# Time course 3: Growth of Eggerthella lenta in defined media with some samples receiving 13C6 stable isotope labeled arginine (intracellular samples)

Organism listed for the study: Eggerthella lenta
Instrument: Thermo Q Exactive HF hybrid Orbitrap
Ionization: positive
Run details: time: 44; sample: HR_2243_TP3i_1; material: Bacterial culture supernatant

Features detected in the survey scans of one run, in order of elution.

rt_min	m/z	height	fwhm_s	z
3.04	99.9692	4.5e4	3	-
3.05	214.0330	3.3e5	9	-
3.05	146.1178	1.1e5	5	-
3.05	196.1561	8.8e4	12	-
3.05	196.1206	7.6e4	9	-
3.05	141.9286	7.2e4	13	-
3.05	218.0912	5.4e4	31	-
3.05	213.9757	5.0e4	10	-
3.05	196.2225	4.6e4	5	-
3.06	214.1437	2.0e5	5	-
3.07	182.9778	1.3e5	8	-
3.07	83.0605	1.2e5	21	-
3.07	148.1122	8.8e4	96	-
3.07	198.1769	2.9e5	30	-
3.07	300.1991	1.8e5	3	2
3.07	138.0852	8.7e4	7	-
3.07	141.9896	7.6e4	31	-
3.07	599.3903	6.1e4	5	-
3.07	183.0016	5.4e4	7	-
3.07	127.0868	4.4e4	46	-
3.07	179.0643	4.2e4	19	-
3.08	77.0390	6.7e5	22	-
3.08	138.0976	9.6e4	3	-
3.08	198.1960	9.4e4	15	-
3.08	106.0501	8.7e4	3	-
3.08	276.8972	6.3e4	51	-
3.08	237.2324	5.7e4	13	-
3.08	214.1294	5.4e4	5	-
3.08	144.9626	5.3e4	42	-
3.08	225.2052	4.8e4	8	-
3.08	318.2641	4.6e4	34	-
3.08	343.2121	4.4e4	7	-
3.08	139.0978	4.2e4	9	-
3.08	462.1470	4.1e4	7	-
3.10	214.1343	5.3e4	6	-
3.13	178.0355	5.1e4	32	-
3.14	96.9611	1.2e5	11	-
3.14	272.1858	5.1e4	5	-
3.14	177.9802	4.9e4	16	-
3.15	78.0423	5.1e4	31	-
3.16	77.9989	4.4e4	4	-
3.17	101.0792	1.6e5	112	-
3.17	143.1181	4.2e4	4	-
3.18	240.2329	1.0e5	8	-
3.18	404.3008	5.2e4	13	-
3.18	407.8236	4.7e4	37	-
3.20	182.9754	1.5e5	7	-
3.21	214.0569	9.7e4	10	-
3.21	214.2054	5.1e4	19	-
3.21	99.0554	4.4e4	64	-
3.22	196.1803	2.2e5	61	-
3.22	103.0867	1.1e5	116	-
3.22	202.0902	5.2e4	8	-
3.23	87.0918	6.1e5	14	-
3.23	187.1440	2.4e5	5	-
3.23	196.2204	8.1e4	26	-
3.23	314.8502	7.7e4	14	-
3.23	182.9985	6.5e4	5	-
3.23	181.1701	4.6e4	4	-
3.23	90.5071	4.2e4	21	-
3.24	77.0390	6.0e5	10	-
3.24	208.1541	1.5e5	23	-
3.24	166.0978	1.5e5	115	-
3.24	131.9620	1.3e5	61	-
3.24	139.0886	7.2e4	5	-
3.24	355.8768	6.3e4	9	-
3.24	318.9082	5.8e4	44	-
3.24	246.2428	5.0e4	6	-
3.24	99.9691	4.5e4	5	-
3.24	331.9163	4.2e4	16	-
3.25	214.0335	3.0e5	10	-
3.25	181.1335	5.4e4	44	-
3.26	214.1435	1.5e5	10	-
3.26	183.9849	7.4e4	4	-
3.27	198.1958	8.6e4	5	-
3.27	144.9881	7.8e4	29	-
3.27	233.1220	6.9e4	45	-
3.27	140.9667	5.1e4	13	-
3.27	260.2591	4.1e4	6	-
3.28	100.0775	5.0e4	5	-
3.28	180.1501	4.3e4	11	-
3.29	141.9670	1.3e5	13	-
3.29	197.1686	8.1e4	13	-
3.29	214.0523	7.6e4	7	-
3.29	214.1265	5.5e4	5	-
3.29	394.3528	4.5e4	64	-
3.30	209.9459	6.4e4	42	-
3.30	141.9903	5.8e4	7	-
3.30	141.9694	4.5e4	6	-
3.30	182.9763	1.4e5	12	-
3.30	99.0138	6.1e4	12	-
3.30	220.1182	5.4e4	6	-
3.32	170.0814	2.6e5	28	-
3.32	213.9745	4.4e4	17	-
3.33	214.1159	1.7e5	4	-
3.33	197.1676	9.5e4	17	-
3.34	328.8927	6.7e4	32	-
3.36	237.0062	1.6e5	7	-
3.36	184.9895	8.5e4	15	-
3.37	219.1124	4.6e4	4	-
